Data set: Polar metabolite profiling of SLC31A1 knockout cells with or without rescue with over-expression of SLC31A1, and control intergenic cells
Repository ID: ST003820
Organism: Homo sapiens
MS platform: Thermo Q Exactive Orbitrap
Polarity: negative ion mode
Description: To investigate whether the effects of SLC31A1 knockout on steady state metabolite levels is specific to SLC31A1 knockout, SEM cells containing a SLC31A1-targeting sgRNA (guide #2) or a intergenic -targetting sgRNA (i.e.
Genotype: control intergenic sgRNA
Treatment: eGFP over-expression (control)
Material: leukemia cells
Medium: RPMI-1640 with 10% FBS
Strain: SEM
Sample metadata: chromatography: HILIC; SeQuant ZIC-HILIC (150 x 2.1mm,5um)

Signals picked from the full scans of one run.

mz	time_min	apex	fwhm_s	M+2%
152.989	13.52	8.5e5	16	-
168.013	13.52	8.4e5	8	-
198.954	13.52	7.8e5	8	-
333.019	13.52	5.6e5	9	-
245.039	13.54	7.7e5	6	-
273.883	13.54	3.6e6	5	-
275.013	13.54	3.6e6	5	-
362.993	13.54	3.1e6	5	-
426.938	13.54	3.0e6	5	-
106.996	13.54	2.8e6	6	-
350.861	13.54	2.5e6	6	13
306.986	13.54	2.1e6	6	-
274.881	13.54	1.5e6	9	-
168.984	13.54	1.1e6	6	-
293.176	13.54	1.1e6	6	-
301.020	13.54	1.0e6	5	-
270.889	13.54	1.0e6	5	-
458.910	13.54	7.3e5	5	20
232.925	13.54	6.7e5	9	-
245.039	13.60	6.2e5	3	-
201.999	13.65	5.9e5	6	-
191.020	13.68	2.7e6	5	-
275.013	13.68	2.5e6	4	-
273.883	13.68	2.4e6	4	-
362.993	13.68	1.9e6	4	-
293.176	13.68	1.0e6	5	-
277.020	13.68	6.6e5	5	-
342.045	13.76	1.9e6	8	2
502.015	13.76	1.8e6	5	-
424.037	13.76	1.8e6	13	-
216.051	13.76	9.8e5	13	-
364.027	13.76	6.5e5	11	-
284.041	13.76	6.5e5	8	-
287.005	13.76	6.1e5	4	-
289.020	13.76	5.7e5	4	-
255.233	13.78	6.8e5	18	-
123.999	13.81	1.3e6	18	-
106.041	13.81	8.9e5	6	-
273.883	13.84	3.4e6	5	-
270.889	13.84	8.5e5	5	-
76.970	13.87	4.5e6	8	-
140.983	13.87	3.6e6	10	-
95.980	13.87	2.6e6	8	-
96.978	13.87	1.7e6	6	-
275.013	13.89	2.8e6	3	-
138.020	13.89	2.7e6	15	-
350.861	13.89	2.6e6	3	-
362.994	13.89	2.5e6	3	23
80.965	13.89	2.3e6	8	-
106.996	13.89	2.3e6	18	-
426.938	13.89	2.2e6	3	-
306.986	13.89	2.2e6	3	-
168.984	13.89	1.5e6	6	-
168.013	13.89	1.4e6	8	-
274.881	13.89	1.3e6	4	-
199.983	13.89	1.2e6	13	-
122.025	13.89	1.1e6	11	-
139.975	13.89	1.1e6	8	-
282.994	13.89	9.0e5	3	-
155.993	13.89	8.9e5	23	-
143.916	13.89	8.2e5	5	-
259.010	13.89	7.7e5	4	-
111.020	13.89	6.2e5	11	-
83.025	13.92	1.5e6	5	-
109.041	13.92	1.4e6	6	-
106.041	13.92	1.2e6	6	-
122.036	13.92	8.9e5	6	-
125.036	13.92	7.0e5	6	-
136.052	13.92	6.8e5	6	-
258.921	13.98	6.5e5	5	-
172.958	14.00	4.5e6	8	-
275.013	14.00	3.0e6	5	-
80.965	14.03	1.9e6	8	-
105.019	14.06	8.1e5	10	-
235.954	14.08	6.7e5	9	-
369.198	14.14	6.8e5	13	-
172.958	14.16	4.7e6	204	-
76.970	14.16	4.6e6	23	-
128.035	14.16	3.2e6	31	-
183.113	14.16	2.6e6	19	-
131.083	14.16	2.2e6	16	-
154.947	14.16	1.7e6	209	-
195.086	14.16	9.2e5	16	-
136.040	14.16	8.6e5	202	-
198.954	14.16	8.2e5	217	-
179.056	14.16	6.1e5	234	-
293.176	14.19	1.6e6	26	-
313.931	14.19	9.0e5	17	-
235.954	14.19	8.5e5	5	-
232.925	14.19	6.7e5	31	-
235.954	14.25	6.4e5	15	-
237.125	14.25	6.4e5	26	-
396.961	14.33	1.1e6	28	-
95.980	14.35	2.5e6	6	-
96.978	14.35	1.9e6	19	-
138.020	14.41	2.2e6	5	-
105.019	14.43	7.7e5	26	-
138.020	14.49	2.0e6	13	-
347.026	14.51	1.6e6	10	5
301.020	14.52	9.0e5	9	-
128.035	14.60	2.8e6	90	-
95.980	14.79	2.5e6	15	-
196.903	14.79	2.1e6	184	-
117.929	14.79	8.9e5	83	-
216.854	14.81	6.8e5	93	-
138.020	14.84	1.8e6	5	-
245.039	14.87	8.3e5	217	-
494.891	14.89	6.0e5	3	10
149.009	14.90	9.2e5	11	-
122.025	14.92	6.6e5	169	-
350.861	15.03	3.4e6	127	-
274.881	15.03	2.1e6	130	-
76.970	15.11	4.5e6	54	-
95.980	15.11	2.6e6	18	-
192.911	15.14	2.5e6	184	-
138.020	15.14	1.8e6	21	-
138.020	15.28	1.6e6	7	-
196.910	15.28	5.7e5	186	-
381.988	15.30	1.3e6	16	5
270.889	15.39	1.2e6	127	-
238.892	15.41	1.3e6	19	-
351.861	15.44	8.8e5	128	-
105.019	15.44	5.8e5	8	-
76.970	15.49	4.0e6	24	-
95.980	15.52	2.4e6	28	-
510.886	15.68	7.3e5	18	14
95.980	15.79	2.4e6	11	-
153.997	15.82	3.9e6	21	-
76.970	15.85	4.0e6	21	-
444.948	15.90	1.0e6	21	15
198.004	15.90	6.6e5	207	-
96.978	15.93	1.7e6	38	-
117.929	15.93	8.1e5	67	-
153.997	16.12	3.8e6	23	-
128.035	16.20	1.9e6	15	-
214.983	16.20	9.7e5	13	-
95.980	16.23	2.3e6	23	-
105.019	16.25	6.5e5	10	-
138.020	16.28	1.4e6	11	-
80.965	16.34	7.4e5	13	-
153.997	16.45	3.5e6	41	-
138.020	16.50	1.5e6	8	-
80.965	16.50	7.3e5	8	-
95.980	16.55	2.4e6	7	-
95.980	16.69	2.3e6	8	-
76.970	16.72	3.8e6	10	-
96.978	16.72	1.5e6	21	-
105.019	16.85	6.5e5	7	-
76.970	16.88	3.7e6	10	-
95.980	16.88	2.3e6	15	-
76.970	16.96	3.3e6	10	-
105.019	16.99	6.5e5	10	-
105.019	17.15	6.4e5	10	-
80.965	17.26	7.3e5	75	-
76.970	17.29	3.6e6	18	-
153.997	17.29	3.4e6	23	-
95.980	17.29	2.1e6	26	-
138.020	17.29	1.4e6	8	-
105.019	17.29	7.0e5	8	-
395.968	17.34	2.2e6	3	-
105.019	17.42	6.4e5	7	-
76.970	17.48	2.3e6	10	-
146.966	17.51	3.6e6	13	-
138.020	17.51	1.3e6	5	-
140.978	17.56	3.2e6	5	-
80.012	17.56	2.3e6	7	-
166.957	17.56	1.9e6	5	-
101.981	17.56	8.8e5	21	-
134.047	17.56	8.7e5	115	-
144.975	17.56	8.5e5	6	-
438.929	17.64	1.2e6	30	-
96.988	17.67	4.4e6	8	-
260.952	17.69	8.6e5	29	-
416.948	17.69	7.2e5	36	21
232.925	17.71	9.4e5	32	-
171.960	17.72	9.0e5	32	-
190.955	17.75	1.6e6	33	-
228.923	17.75	1.2e6	22	-
162.953	17.75	1.1e6	10	-
162.953	17.75	1.1e6	30	-
579.811	17.75	8.9e5	3	-
286.891	17.75	6.3e5	12	-
228.947	17.75	6.1e5	27	-
180.926	17.75	5.6e5	32	-
164.964	17.77	1.9e6	29	-
256.927	17.77	1.2e6	29	-
362.892	17.77	1.2e6	25	-
468.856	17.77	8.3e5	23	-
508.835	17.77	7.1e5	26	-
898.705	17.77	7.0e5	8	-
259.985	17.77	6.1e5	19	-
489.854	17.77	5.7e5	21	-
163.963	17.80	1.9e6	32	-
156.955	17.80	1.3e6	24	-
296.908	17.80	1.1e6	27	-
449.862	17.80	8.1e5	5	-
222.927	17.80	7.1e5	13	-
547.327	17.80	6.6e5	11	-
811.737	17.80	6.4e5	14	-
230.936	17.82	2.2e6	30	-
666.282	17.82	1.4e6	19	-
402.884	17.82	8.6e5	17	-
145.984	17.83	3.9e6	33	-
950.686	17.83	1.9e6	17	-
272.922	17.83	1.5e6	30	-
294.921	17.83	1.4e6	29	-
931.694	17.83	1.3e6	21	-
586.818	17.83	1.3e6	22	-
860.047	17.83	1.2e6	14	-
520.846	17.83	1.1e6	17	-
626.811	17.83	8.8e5	16	-
400.847	17.83	8.0e5	23	-
878.209	17.83	7.5e5	17	-
481.857	17.83	7.4e5	21	-
334.918	17.83	7.4e5	25	-
211.953	17.83	7.2e5	27	-
242.945	17.83	7.0e5	21	-
313.918	17.83	6.0e5	23	-
683.440	17.83	6.0e5	14	-
368.384	17.85	2.6e6	23	-
844.722	17.85	4.5e6	19	-
970.683	17.85	2.8e6	21	-
387.879	17.85	2.1e6	21	-
277.925	17.85	1.6e6	25	-
633.296	17.85	1.5e6	19	-
270.929	17.85	1.4e6	27	-
739.260	17.85	1.3e6	19	-
686.278	17.85	1.3e6	17	-
334.880	17.85	1.0e6	16	-
400.841	17.85	9.8e5	24	-
526.829	17.87	1.3e6	17	-
758.754	17.88	4.6e6	22	-
877.708	17.88	3.8e6	16	-
144.975	17.88	2.9e6	40	-
692.783	17.88	2.8e6	22	-
348.388	17.88	2.8e6	21	-
908.708	17.88	2.7e6	21	-
336.901	17.88	2.5e6	27	-
802.739	17.88	1.5e6	17	-
560.317	17.88	1.4e6	16	-
613.299	17.88	1.3e6	19	-
873.378	17.88	1.2e6	11	-
719.264	17.88	1.1e6	21	-
705.772	17.88	1.1e6	11	-
792.242	17.88	1.1e6	19	-
772.246	17.88	1.0e6	19	-
204.971	17.88	1.0e6	30	-
895.368	17.88	9.1e5	13	-
789.405	17.88	9.0e5	17	-
767.414	17.88	8.6e5	17	-
917.700	17.88	8.2e5	14	-
898.206	17.88	7.5e5	14	-
754.083	17.88	7.2e5	16	-
372.958	17.88	6.9e5	33	-
931.191	17.88	6.1e5	11	-
124.972	17.88	5.6e5	32	-
864.719	17.91	4.3e6	21	-
401.370	17.91	3.9e6	20	-
897.704	17.91	3.1e6	19	-
246.942	17.91	2.6e6	27	-
314.900	17.91	2.2e6	25	-
134.973	17.91	1.7e6	33	-
484.851	17.91	1.5e6	25	-
335.398	17.91	1.3e6	22	-
838.056	17.91	1.3e6	14	-
983.672	17.91	1.2e6	13	-
825.228	17.91	9.4e5	16	-
254.928	17.91	9.4e5	25	-
237.932	17.91	7.7e5	25	-
91.639	17.91	7.1e5	21	-
228.941	17.91	6.9e5	16	-
123.971	17.91	6.4e5	33	-
453.851	17.93	2.9e6	21	-
296.919	17.93	1.4e6	25	-
228.920	17.93	1.3e6	29	-
343.897	17.93	1.2e6	24	-
334.876	17.93	1.1e6	27	-
188.956	17.93	1.1e6	33	-
189.943	17.93	9.4e5	32	-
845.224	17.93	8.4e5	19	-
268.910	17.93	6.8e5	25	-
262.919	17.93	5.8e5	16	-
360.893	17.93	5.6e5	25	-
269.928	17.96	2.0e6	25	-
354.893	17.96	1.6e6	16	-
614.801	17.96	1.1e6	22	-
400.896	17.98	6.6e5	25	-
228.944	17.98	1.0e6	30	-
124.002	17.98	1.0e6	24	-
190.944	17.98	6.3e5	30	-
154.947	18.01	8.9e5	14	-
162.953	18.04	9.5e5	6	-
567.802	18.06	8.8e5	6	-
779.731	18.06	6.7e5	10	-
832.713	18.06	6.0e5	8	-
640.781	18.08	9.9e5	8	-
620.785	18.08	8.5e5	8	-
355.873	18.09	3.1e6	9	-
138.941	18.09	2.0e6	6	-
693.763	18.09	1.0e6	8	-
726.748	18.09	9.9e5	10	-
673.767	18.09	9.8e5	8	-
946.665	18.09	8.8e5	10	-
124.001	18.09	7.7e5	6	-
746.745	18.09	7.3e5	10	-
799.727	18.09	6.7e5	10	-
461.838	18.09	6.5e5	7	-
408.855	18.11	4.1e6	8	-
375.869	18.12	2.8e6	8	-
840.700	18.12	2.0e6	10	-
342.883	18.12	1.4e6	8	-
734.736	18.12	1.3e6	10	-
562.800	18.14	4.4e6	8	-
628.772	18.14	3.5e6	8	-
668.764	18.14	1.0e6	8	12
648.768	18.14	6.0e5	6	-
363.860	18.14	1.5e6	6	-
496.828	18.14	8.6e5	8	-
750.709	18.14	7.0e5	8	-
681.754	18.14	5.6e5	5	-
383.857	18.16	6.1e5	7	-
644.746	18.17	1.6e6	8	13
424.830	18.17	9.0e5	7	-
856.674	18.17	7.3e5	8	-
328.888	18.17	6.9e5	11	-
684.738	18.17	6.1e5	7	29
284.898	18.19	4.8e6	11	6
538.781	18.19	3.1e6	8	15
578.774	18.19	1.8e6	8	21
660.720	18.22	1.0e6	8	23
554.755	18.22	2.1e6	8	26
594.748	18.22	1.3e6	7	21
490.781	18.22	6.8e5	8	-
488.783	18.24	3.0e6	9	-
300.872	18.24	1.1e6	11	-
676.694	18.24	6.5e5	7	30
448.791	18.25	4.7e6	10	19
200.942	18.25	2.4e6	19	-
156.952	18.25	2.3e6	21	-
222.924	18.25	8.4e5	13	-
161.958	18.25	8.3e5	14	-
610.722	18.27	7.1e5	8	-
504.757	18.28	1.8e6	8	29
570.729	18.28	1.4e6	9	29
586.703	18.28	8.9e5	10	-
153.997	18.30	4.1e6	51	-
222.885	18.30	3.4e6	17	4
194.908	18.30	3.2e6	18	-
464.764	18.30	2.8e6	11	33
400.790	18.30	9.2e5	11	-
119.002	18.30	5.9e5	23	-
398.792	18.32	3.1e6	12	-
520.731	18.32	9.9e5	11	-
480.738	18.33	1.6e6	13	36
358.800	18.36	3.8e6	13	29
216.916	18.36	8.1e5	19	-
200.903	18.36	6.8e5	18	-
414.767	18.38	1.4e6	14	38
320.844	18.38	7.5e5	15	-
496.713	18.38	6.6e5	13	-
198.905	18.38	4.6e6	18	-
154.916	18.38	2.9e6	18	-
72.970	18.38	2.6e6	24	-
292.828	18.38	2.4e6	13	-
118.958	18.38	1.4e6	19	-
97.984	18.38	7.4e5	24	-
141.974	18.38	7.4e5	23	-
221.891	18.38	5.7e5	13	-
374.774	18.40	1.0e6	13	33
336.818	18.40	7.8e5	13	-
294.826	18.40	6.4e5	13	-
117.955	18.47	9.8e5	29	-
116.929	18.47	9.1e5	13	-
310.878	18.51	6.1e5	3	-
153.997	18.58	3.9e6	18	-
134.047	18.58	7.2e5	31	-
76.970	18.74	1.4e6	25	-
116.929	18.77	2.9e6	15	-
96.978	18.77	6.7e5	21	-
80.965	18.88	6.3e5	16	-
128.035	18.88	6.0e5	63	-
95.980	18.96	1.2e6	7	-
116.929	19.04	4.2e6	30	-
94.993	19.04	6.3e5	5	-
128.035	19.04	6.0e5	7	-
134.047	19.15	6.4e5	13	-
80.965	19.15	5.9e5	25	-
94.993	19.18	5.8e5	8	-
128.035	19.23	6.5e5	12	-
162.960	19.26	2.4e6	7	-
228.932	19.26	1.7e6	3	-
334.897	19.26	8.6e5	3	-
268.925	19.26	6.1e5	3	-
400.869	19.26	5.9e5	3	-
153.997	19.32	3.4e6	10	-
96.978	19.32	8.7e5	36	-
138.020	19.34	8.6e5	23	-
134.047	19.45	6.5e5	26	-
153.997	19.48	3.3e6	11	-
76.970	19.48	2.1e6	59	-
128.035	19.56	6.3e5	10	-
138.020	19.59	8.2e5	10	-
95.980	19.70	1.5e6	20	-
138.020	19.78	8.3e5	13	-
94.993	19.78	7.2e5	31	-
80.965	19.81	6.2e5	31	-
76.970	19.86	2.1e6	13	-
